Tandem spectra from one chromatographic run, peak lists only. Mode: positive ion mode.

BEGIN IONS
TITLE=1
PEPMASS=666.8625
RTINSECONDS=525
103.077 100
104.079 17
115.075 14
129.073 17
147.048 28
147.102 64
149.044 20
151.085 33
173.099 20
177.113 13
191.128 26
195.110 28
225.042 18
281.056 22
283.042 13
299.063 28
300.063 19
301.163 13
389.209 13
433.241 16
521.299 17
643.248 14
END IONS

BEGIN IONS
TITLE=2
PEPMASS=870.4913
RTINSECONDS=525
103.075 96
133.086 21
147.047 19
147.103 67
159.104 19
177.113 13
207.031 15
208.034 11
225.045 51
226.041 19
249.085 12
261.129 11
281.107 12
295.103 31
309.281 11
313.116 20
314.115 14
867.450 51
867.947 100
868.454 82
868.952 28
870.491 78
END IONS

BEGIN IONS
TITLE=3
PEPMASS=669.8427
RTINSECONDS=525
103.076 19
129.071 6
147.055 3
147.102 8
149.047 5
151.084 6
173.097 11
175.060 3
188.093 3
191.131 3
195.114 4
207.087 4
251.060 3
281.055 4
299.063 7
375.197 3
433.248 3
509.256 3
539.303 3
540.307 3
667.405 3
669.842 100
END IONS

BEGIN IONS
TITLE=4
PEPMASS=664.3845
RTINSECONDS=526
103.076 100
147.047 47
147.101 43
149.044 18
151.085 31
165.060 15
167.055 16
175.058 17
189.094 20
191.077 17
191.124 19
195.052 19
207.088 18
253.058 16
281.054 19
299.062 41
300.063 23
539.305 19
607.390 20
641.344 20
661.380 22
661.881 28
END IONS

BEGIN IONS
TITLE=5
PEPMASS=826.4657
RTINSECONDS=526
89.061 12
103.076 98
104.081 12
133.086 10
147.048 27
147.102 64
159.103 8
177.116 10
191.073 15
207.032 25
207.087 11
225.044 76
226.044 17
227.042 8
235.101 9
237.080 10
249.082 13
251.113 11
281.107 11
295.104 39
313.114 17
826.465 100
END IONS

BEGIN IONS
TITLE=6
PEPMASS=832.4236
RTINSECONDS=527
87.046 2
101.075 1
103.076 9
124.087 2
133.087 1
145.071 1
147.048 2
147.104 5
148.109 1
173.097 2
226.045 1
227.040 1
299.069 1
383.160 1
451.246 1
452.264 2
718.983 1
771.469 1
828.473 2
829.474 2
830.443 3
832.423 100
END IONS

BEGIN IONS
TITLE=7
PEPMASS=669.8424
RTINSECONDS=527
103.076 23
145.070 7
147.101 12
151.085 13
173.107 6
184.893 6
191.127 7
195.053 7
195.112 6
226.045 9
282.053 5
285.015 6
389.213 6
433.247 8
452.254 5
477.264 7
521.291 5
539.302 7
581.462 6
599.220 5
667.396 5
669.841 100
END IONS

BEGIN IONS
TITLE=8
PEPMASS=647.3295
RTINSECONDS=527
103.077 10
129.073 3
147.102 6
149.043 3
151.087 6
173.096 6
189.095 3
195.114 3
282.052 3
285.016 3
299.062 10
307.261 3
319.178 3
345.189 3
363.202 3
389.216 4
407.230 3
451.254 3
477.268 3
539.304 3
644.430 6
647.328 100
END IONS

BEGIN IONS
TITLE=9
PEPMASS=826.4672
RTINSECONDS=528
103.076 100
117.091 8
133.087 10
147.048 22
147.102 40
159.104 7
191.075 8
207.034 12
225.045 50
226.045 15
227.043 11
237.081 9
249.080 13
251.113 8
281.106 7
295.105 19
313.116 13
823.423 11
823.929 11
824.425 16
824.931 11
826.464 39
END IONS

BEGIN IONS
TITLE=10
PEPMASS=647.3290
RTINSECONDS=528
103.076 18
104.077 4
129.072 3
147.103 7
148.047 3
151.085 9
173.097 7
195.109 3
207.087 3
235.154 3
281.052 3
299.066 4
323.096 3
433.240 3
451.245 3
477.271 3
597.307 4
599.229 3
641.331 4
644.439 4
645.448 3
647.330 100
END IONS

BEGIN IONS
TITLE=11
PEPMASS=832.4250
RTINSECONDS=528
101.081 4
103.076 43
105.082 4
147.048 5
147.102 9
207.030 5
227.042 4
251.058 3
297.057 3
299.057 4
363.199 5
371.066 4
407.221 3
451.255 3
452.256 3
497.274 3
679.018 3
779.892 3
817.375 3
828.459 3
830.444 14
832.423 100
END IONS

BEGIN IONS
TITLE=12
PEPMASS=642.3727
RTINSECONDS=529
103.076 100
133.086 14
145.069 18
147.049 33
147.072 12
147.102 31
149.044 13
189.096 20
191.074 25
191.131 13
207.090 12
237.080 13
299.065 47
300.062 15
325.078 17
345.186 13
389.221 12
391.214 13
451.252 14
639.375 17
639.867 15
640.373 22
END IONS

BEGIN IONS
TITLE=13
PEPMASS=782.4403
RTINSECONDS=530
103.077 100
133.088 12
147.048 28
147.103 45
148.107 11
159.102 9
191.076 10
207.034 23
207.087 12
219.087 8
225.045 80
226.045 14
237.081 22
249.081 23
251.115 11
255.092 9
295.105 29
296.105 9
313.117 17
314.116 8
780.518 8
782.440 71
END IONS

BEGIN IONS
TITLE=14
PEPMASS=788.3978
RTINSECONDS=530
103.076 4
147.053 2
147.104 2
148.109 1
189.094 1
191.077 2
207.090 2
225.045 1
227.043 3
297.103 1
315.110 1
782.898 1
784.440 1
785.444 3
786.423 1
786.434 1
788.398 100
END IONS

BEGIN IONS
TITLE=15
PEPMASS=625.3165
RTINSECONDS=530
103.077 6
147.101 3
289.945 3
311.948 2
393.974 3
413.979 3
415.971 3
455.989 3
457.985 2
475.993 2
477.991 4
540.008 11
541.013 4
558.019 5
622.031 100
623.033 32
625.316 45
END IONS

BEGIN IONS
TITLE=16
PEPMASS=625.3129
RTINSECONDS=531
103.076 4
299.059 2
393.972 3
415.971 3
455.986 2
475.995 3
477.988 4
540.006 10
541.008 3
558.012 4
622.029 100
623.032 32
625.314 42
END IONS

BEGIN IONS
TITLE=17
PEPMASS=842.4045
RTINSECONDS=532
103.076 32
133.087 3
147.048 8
147.102 10
151.083 4
177.111 3
191.131 4
193.071 3
237.079 4
251.055 4
285.009 18
286.011 4
355.070 100
356.071 34
357.068 16
358.066 4
363.196 5
373.076 7
407.225 3
539.297 5
840.481 3
842.403 12
END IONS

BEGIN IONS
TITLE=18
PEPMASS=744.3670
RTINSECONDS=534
102.065 1
103.076 3
104.077 1
115.077 1
117.090 2
147.101 2
148.107 1
172.095 2
217.107 1
228.036 2
237.077 1
238.086 1
281.187 1
321.788 1
369.796 1
408.239 1
683.382 1
689.348 1
741.405 2
742.368 2
742.408 2
744.368 100
END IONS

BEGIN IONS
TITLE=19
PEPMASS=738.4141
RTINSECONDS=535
103.077 99
104.079 19
133.087 12
147.050 29
147.103 58
159.104 15
175.064 14
177.045 12
191.075 19
191.128 14
207.032 41
225.045 100
226.045 20
237.083 24
251.065 18
251.116 14
281.107 12
295.105 25
451.252 13
735.922 13
736.498 14
738.417 72
END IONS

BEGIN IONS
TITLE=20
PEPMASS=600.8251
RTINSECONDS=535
103.077 100
129.071 21
145.069 16
147.047 20
147.104 37
149.045 16
167.057 13
173.098 14
191.127 13
225.042 28
237.081 14
261.139 11
281.053 13
285.013 11
299.064 36
300.064 11
345.191 16
363.207 13
391.214 11
407.232 11
555.193 12
599.218 11
END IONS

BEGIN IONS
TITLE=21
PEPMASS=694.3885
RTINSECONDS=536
103.076 100
147.049 16
147.102 41
163.062 11
181.070 7
191.074 18
191.133 7
195.051 9
207.032 28
207.088 18
208.033 8
225.045 72
226.044 22
227.041 12
237.080 33
249.080 21
251.116 15
255.090 10
281.109 23
295.105 16
325.136 9
694.389 42
END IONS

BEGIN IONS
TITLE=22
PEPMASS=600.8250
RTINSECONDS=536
103.076 100
147.049 28
147.067 23
147.103 44
149.046 40
151.089 43
163.063 21
189.098 29
191.072 22
207.087 24
225.044 31
237.077 25
281.056 24
299.060 41
300.061 23
323.101 24
363.199 21
481.167 24
555.183 29
556.193 25
597.256 25
597.307 24
END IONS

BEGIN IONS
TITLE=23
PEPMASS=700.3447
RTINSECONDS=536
103.077 2
104.081 1
147.100 2
172.098 3
184.888 1
240.084 1
254.108 1
257.091 1
602.369 1
697.397 1
700.345 100
END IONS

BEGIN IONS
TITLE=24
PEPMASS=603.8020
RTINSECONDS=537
103.076 27
103.114 5
123.081 6
129.069 6
147.102 5
149.045 8
151.052 5
151.087 9
177.041 6
199.098 7
237.079 11
255.083 6
281.111 7
299.062 9
389.215 6
407.224 5
423.200 6
433.242 5
480.273 5
495.270 6
597.249 7
603.803 100
END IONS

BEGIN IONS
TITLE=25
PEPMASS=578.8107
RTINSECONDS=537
103.076 100
133.018 17
145.071 18
147.048 19
147.103 29
149.048 29
149.071 14
181.073 17
191.077 15
207.087 22
281.052 23
299.063 47
301.059 22
319.175 17
345.187 17
363.199 22
389.215 23
407.230 24
431.329 47
525.194 17
553.287 20
555.195 26
END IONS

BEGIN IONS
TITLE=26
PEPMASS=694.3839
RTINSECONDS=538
89.062 11
103.076 100
147.048 24
147.102 58
159.102 15
191.074 14
195.053 17
207.032 37
207.090 17
208.086 13
225.044 87
226.044 17
237.080 56
249.082 16
251.113 13
255.090 18
295.102 27
313.115 17
325.128 14
453.302 11
553.397 17
694.384 39
END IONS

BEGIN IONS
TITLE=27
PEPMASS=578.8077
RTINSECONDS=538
103.075 100
147.049 21
147.101 47
149.045 34
167.056 28
175.061 20
191.079 17
207.030 23
210.107 18
237.078 17
281.050 44
282.050 20
299.062 51
300.061 25
301.060 23
319.172 24
407.227 20
431.325 21
509.251 23
525.196 36
553.281 26
555.190 25
END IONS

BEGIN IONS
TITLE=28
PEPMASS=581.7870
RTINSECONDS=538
103.075 14
147.102 5
149.045 3
173.096 3
181.070 3
275.148 3
281.050 2
282.993 2
319.173 5
389.211 5
451.261 2
526.199 3
555.180 4
581.787 100
END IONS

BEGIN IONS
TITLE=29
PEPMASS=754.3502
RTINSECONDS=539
103.076 11
129.071 3
147.102 7
151.084 4
195.109 3
225.044 3
261.152 3
266.999 6
267.998 3
285.009 19
287.008 3
300.056 3
309.278 20
310.282 7
355.069 100
356.070 37
357.065 21
358.067 4
373.083 7
397.110 3
553.394 3
754.352 7
END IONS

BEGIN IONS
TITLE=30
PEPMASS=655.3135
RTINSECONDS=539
103.077 3
147.050 1
147.100 1
207.086 1
208.037 1
219.080 1
225.040 1
227.048 1
237.081 1
239.075 1
253.117 1
275.145 1
299.049 1
319.173 1
345.185 1
407.229 1
451.257 1
639.583 1
652.354 1
653.363 1
653.475 1
655.314 100
END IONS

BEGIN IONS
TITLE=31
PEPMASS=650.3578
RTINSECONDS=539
103.076 100
147.051 17
147.101 48
159.106 14
163.060 21
207.033 31
207.086 33
219.088 18
225.043 92
226.042 35
227.039 19
237.079 68
249.083 23
251.112 18
256.091 12
281.105 23
282.105 20
295.104 18
313.112 18
325.129 13
647.547 16
650.355 16
END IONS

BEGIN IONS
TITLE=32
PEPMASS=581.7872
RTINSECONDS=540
103.075 12
129.071 7
133.088 6
147.102 5
159.110 3
267.002 3
275.141 6
281.056 4
341.020 4
363.199 5
364.216 3
391.214 4
407.218 4
408.229 4
413.318 3
555.194 3
579.341 5
579.379 3
581.786 100
END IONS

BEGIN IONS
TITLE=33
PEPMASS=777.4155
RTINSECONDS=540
102.066 12
103.076 100
124.083 24
129.070 12
147.102 36
149.051 12
151.085 22
235.098 12
275.144 16
299.064 14
309.274 16
319.169 14
341.032 12
359.030 17
363.196 12
407.224 15
617.354 12
716.373 13
774.365 12
775.507 12
775.548 21
777.410 19
END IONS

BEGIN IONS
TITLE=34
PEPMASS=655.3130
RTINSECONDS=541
103.074 3
147.051 1
147.099 1
207.089 1
208.084 1
209.117 1
225.046 2
226.047 1
227.037 1
231.126 1
237.074 1
247.214 1
249.077 1
283.109 1
285.010 1
363.198 1
397.213 1
495.269 1
583.334 1
639.582 1
653.356 1
655.313 100
END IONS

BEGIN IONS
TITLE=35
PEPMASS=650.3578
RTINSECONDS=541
103.075 100
147.046 21
147.101 37
177.038 18
191.074 19
195.053 20
207.087 33
208.084 17
225.042 75
226.045 16
227.039 31
237.077 62
249.081 20
251.078 17
251.108 28
255.092 24
281.101 22
295.101 17
296.108 25
647.551 22
648.552 16
650.354 29
END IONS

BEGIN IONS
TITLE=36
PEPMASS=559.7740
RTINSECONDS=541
103.076 7
133.083 3
149.044 4
175.060 5
225.044 4
237.078 3
281.050 4
299.060 6
301.161 3
319.174 3
389.213 3
391.216 3
481.173 4
554.297 4
555.193 3
556.188 3
559.774 100
END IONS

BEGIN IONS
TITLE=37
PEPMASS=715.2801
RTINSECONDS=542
103.075 5
133.089 3
147.104 2
149.045 3
172.096 3
189.096 2
235.155 2
255.054 2
285.009 2
287.015 3
309.276 4
319.162 2
355.073 4
356.070 10
357.066 13
358.063 6
359.070 5
617.345 3
713.352 4
713.467 11
713.694 5
715.280 100
END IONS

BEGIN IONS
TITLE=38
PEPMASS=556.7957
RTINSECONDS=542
103.075 100
147.065 19
147.105 35
149.045 27
163.060 21
167.059 16
181.070 18
189.097 16
225.046 17
275.146 16
299.059 60
319.172 20
389.213 22
407.227 21
433.247 19
453.305 23
454.309 24
523.213 16
553.207 21
554.194 17
554.400 19
555.184 18
END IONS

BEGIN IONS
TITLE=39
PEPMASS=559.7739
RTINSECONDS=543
101.073 6
103.077 18
147.098 6
149.045 11
151.040 6
163.062 6
167.055 11
172.095 5
191.124 6
254.094 5
255.103 6
275.158 9
297.044 7
299.060 6
345.187 5
363.199 5
393.071 6
433.254 6
465.215 6
553.283 14
555.189 9
559.774 100
END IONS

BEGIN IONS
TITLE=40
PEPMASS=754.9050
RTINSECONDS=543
103.025 12
103.076 100
104.078 12
117.093 14
147.102 41
151.083 22
207.085 19
237.080 28
239.139 15
249.074 14
263.118 12
309.278 21
310.289 19
356.072 14
359.027 17
363.197 14
371.060 15
429.091 21
597.297 14
641.336 16
671.320 13
685.372 12
END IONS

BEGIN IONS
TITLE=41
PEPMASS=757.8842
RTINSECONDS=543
103.075 19
147.048 4
147.103 6
163.062 3
225.045 3
299.067 3
300.062 4
301.060 3
309.278 8
310.279 5
319.169 4
345.189 3
357.068 4
407.222 6
451.250 3
584.280 3
595.333 4
607.641 4
653.317 4
671.330 4
755.875 3
757.883 100
END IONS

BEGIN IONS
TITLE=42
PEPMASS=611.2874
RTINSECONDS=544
97.066 1
103.076 1
110.049 1
129.073 1
133.090 2
149.067 1
167.068 2
172.105 1
174.090 1
195.050 2
219.079 2
297.270 1
319.196 1
329.142 1
355.077 1
431.674 1
448.662 1
477.262 1
489.253 1
600.249 1
609.346 1
611.287 100
END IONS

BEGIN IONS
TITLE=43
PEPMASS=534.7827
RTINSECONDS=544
103.076 100
145.074 16
149.044 41
167.055 22
207.088 19
225.045 24
251.117 19
299.059 34
300.060 18
301.056 19
301.155 15
319.174 26
345.187 15
511.173 17
523.215 17
END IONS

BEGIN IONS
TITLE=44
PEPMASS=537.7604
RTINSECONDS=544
103.074 12
148.065 4
149.046 7
151.043 4
168.062 4
172.099 4
275.139 4
281.047 5
299.065 8
320.175 4
363.196 6
441.311 5
480.192 4
509.251 4
523.222 5
537.761 100
END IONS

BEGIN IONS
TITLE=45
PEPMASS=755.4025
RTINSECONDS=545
89.059 16
103.076 100
124.086 13
133.085 17
147.103 54
172.100 13
177.106 13
219.089 17
275.144 17
281.104 17
297.196 14
299.058 13
301.167 13
309.278 28
319.172 15
355.072 17
356.074 17
371.066 13
407.224 22
430.084 15
715.353 14
752.341 12
END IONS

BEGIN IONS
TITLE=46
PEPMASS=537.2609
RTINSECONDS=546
103.074 20
104.099 5
147.107 11
149.046 11
163.061 5
167.057 7
169.051 4
207.098 4
237.074 7
275.146 6
281.047 6
299.065 9
319.171 6
455.190 4
481.173 5
511.174 4
523.248 5
535.319 4
537.260 100
END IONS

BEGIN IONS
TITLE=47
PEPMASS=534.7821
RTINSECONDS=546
103.075 100
129.073 29
133.051 34
147.101 36
149.046 35
151.022 38
163.060 34
207.034 28
225.042 41
231.127 42
237.082 48
281.050 47
281.107 34
282.056 46
299.059 71
300.063 33
301.161 42
480.204 39
END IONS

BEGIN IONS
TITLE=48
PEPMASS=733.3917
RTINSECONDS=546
89.066 11
103.076 100
133.089 16
145.067 11
147.047 18
147.102 44
148.049 11
163.061 11
189.098 13
191.129 11
193.043 11
207.086 11
219.084 13
231.118 14
237.081 12
261.139 11
275.148 10
319.167 11
495.279 11
627.301 11
655.294 11
685.292 12
END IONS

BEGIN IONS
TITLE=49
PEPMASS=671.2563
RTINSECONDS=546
103.072 10
129.076 12
151.154 8
152.102 8
172.096 8
188.009 7
190.117 8
201.116 8
221.145 8
231.157 8
279.157 7
285.011 15
310.288 13
311.285 12
357.064 10
360.017 7
402.226 7
495.281 8
542.345 8
668.877 11
669.439 9
671.265 100
END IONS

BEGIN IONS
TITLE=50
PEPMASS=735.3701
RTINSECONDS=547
80.055 5
102.067 9
103.076 15
104.081 4
147.050 5
147.101 7
191.125 6
231.116 5
255.082 4
320.166 6
337.186 4
363.196 8
407.225 5
451.253 4
553.295 5
595.330 5
671.330 6
697.366 5
714.354 8
715.378 4
733.380 6
735.366 100
END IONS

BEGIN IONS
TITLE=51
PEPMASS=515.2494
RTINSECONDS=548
103.075 19
123.950 8
147.099 9
149.048 5
167.059 8
172.100 6
186.113 7
194.080 6
297.048 7
299.061 7
301.155 7
319.171 6
481.165 7
512.404 13
513.384 13
515.246 100
END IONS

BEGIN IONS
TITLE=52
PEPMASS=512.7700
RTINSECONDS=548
103.076 100
147.100 51
149.046 73
163.064 53
172.098 99
181.072 61
186.115 75
189.094 49
200.128 66
250.178 49
263.111 54
265.076 56
268.117 60
281.057 59
299.064 90
300.058 42
479.185 48
509.260 44
END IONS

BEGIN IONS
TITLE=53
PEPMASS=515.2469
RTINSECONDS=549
103.076 25
133.070 11
147.102 14
149.043 13
184.888 9
190.902 10
205.075 9
268.121 12
271.124 10
281.050 9
299.063 11
300.074 9
302.062 9
319.172 12
421.190 13
465.228 9
483.702 10
509.255 11
512.395 9
513.376 9
513.403 20
515.248 100
END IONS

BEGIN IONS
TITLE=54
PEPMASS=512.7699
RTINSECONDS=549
89.062 30
103.076 100
145.074 30
147.044 40
147.069 29
147.102 39
149.046 91
167.054 63
172.099 42
189.099 36
225.045 36
226.047 29
231.119 29
253.059 30
254.102 47
275.142 40
281.049 41
285.007 41
299.063 37
469.377 51
509.261 35
510.352 77
END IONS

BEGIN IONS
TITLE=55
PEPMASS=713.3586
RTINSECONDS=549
103.076 30
121.063 5
147.102 5
181.071 5
191.124 4
207.035 4
207.086 13
238.085 4
255.097 4
299.065 4
300.062 4
305.160 4
309.275 6
319.169 5
356.067 4
359.023 6
495.278 4
509.245 4
544.334 4
584.284 4
597.320 5
713.357 100
END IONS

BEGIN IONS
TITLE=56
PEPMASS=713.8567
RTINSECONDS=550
103.076 24
133.091 5
146.103 4
147.100 9
195.106 4
207.088 4
227.021 4
275.149 4
283.266 4
301.156 4
319.172 4
363.199 5
495.272 4
539.297 4
553.295 4
627.298 4
670.483 4
671.332 4
698.056 4
700.327 4
707.168 5
713.857 100
END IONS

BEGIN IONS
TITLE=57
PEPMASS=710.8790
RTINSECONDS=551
103.075 100
124.078 18
147.101 43
149.046 33
160.092 18
163.060 17
199.097 22
219.078 17
225.044 18
231.126 16
237.080 18
275.145 20
283.264 19
297.048 20
299.058 17
319.174 25
337.187 17
407.222 16
451.255 20
509.253 18
707.334 16
707.822 17
END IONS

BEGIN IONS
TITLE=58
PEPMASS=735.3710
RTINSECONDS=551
87.045 9
102.065 8
103.076 24
115.075 14
117.087 14
147.100 31
173.100 8
183.054 8
225.045 10
236.102 9
275.146 11
309.276 13
363.200 16
407.248 9
451.249 10
539.315 8
553.355 9
583.342 9
656.676 10
692.855 9
733.490 22
735.371 100
END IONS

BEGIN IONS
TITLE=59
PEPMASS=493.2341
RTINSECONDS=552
103.077 28
104.079 8
123.096 9
140.982 8
167.062 11
172.095 15
173.108 8
177.112 9
184.075 10
225.059 10
231.125 11
243.129 10
253.981 8
275.149 15
281.047 8
298.045 8
339.110 16
347.194 12
403.387 9
465.223 9
481.178 11
493.232 100
END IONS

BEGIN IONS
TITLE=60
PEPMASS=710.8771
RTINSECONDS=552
87.045 19
103.076 100
147.101 43
177.035 23
177.111 24
183.110 20
221.086 30
233.167 25
235.154 27
237.081 31
253.080 28
267.004 27
275.138 26
283.260 22
297.047 24
299.064 25
309.272 25
319.183 25
359.026 31
363.191 42
407.169 21
551.307 25
END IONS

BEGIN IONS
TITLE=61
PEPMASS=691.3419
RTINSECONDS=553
103.076 12
121.064 4
148.107 3
191.074 6
237.080 6
268.111 4
283.259 4
319.169 4
344.203 3
345.195 3
407.230 3
421.203 3
539.313 7
553.287 6
641.262 6
655.297 3
661.243 4
687.240 4
689.468 8
691.343 100
END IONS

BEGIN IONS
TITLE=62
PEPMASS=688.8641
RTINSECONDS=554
103.077 100
134.069 26
147.102 40
148.107 26
163.060 28
191.127 27
210.119 29
226.043 43
237.077 47
275.150 30
281.107 35
283.254 31
319.166 44
341.011 32
345.192 31
363.196 29
423.083 37
509.264 32
583.267 31
609.307 28
685.431 40
686.431 49
END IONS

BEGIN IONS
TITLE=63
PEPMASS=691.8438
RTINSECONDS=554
103.074 13
117.093 4
124.086 8
135.121 4
146.093 6
147.045 7
147.103 8
163.063 5
165.055 4
189.087 5
198.189 5
231.118 5
232.774 4
235.027 5
244.083 4
319.172 10
421.233 5
643.248 5
657.266 4
688.978 4
689.477 6
691.845 100
END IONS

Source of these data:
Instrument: maXis
Sample: method: C18 reversed phase, positive mode, LC-MS/MS, maXis Impact; run type: blank
Dataset: Swab background analysis of catchall buccal swabs
Repository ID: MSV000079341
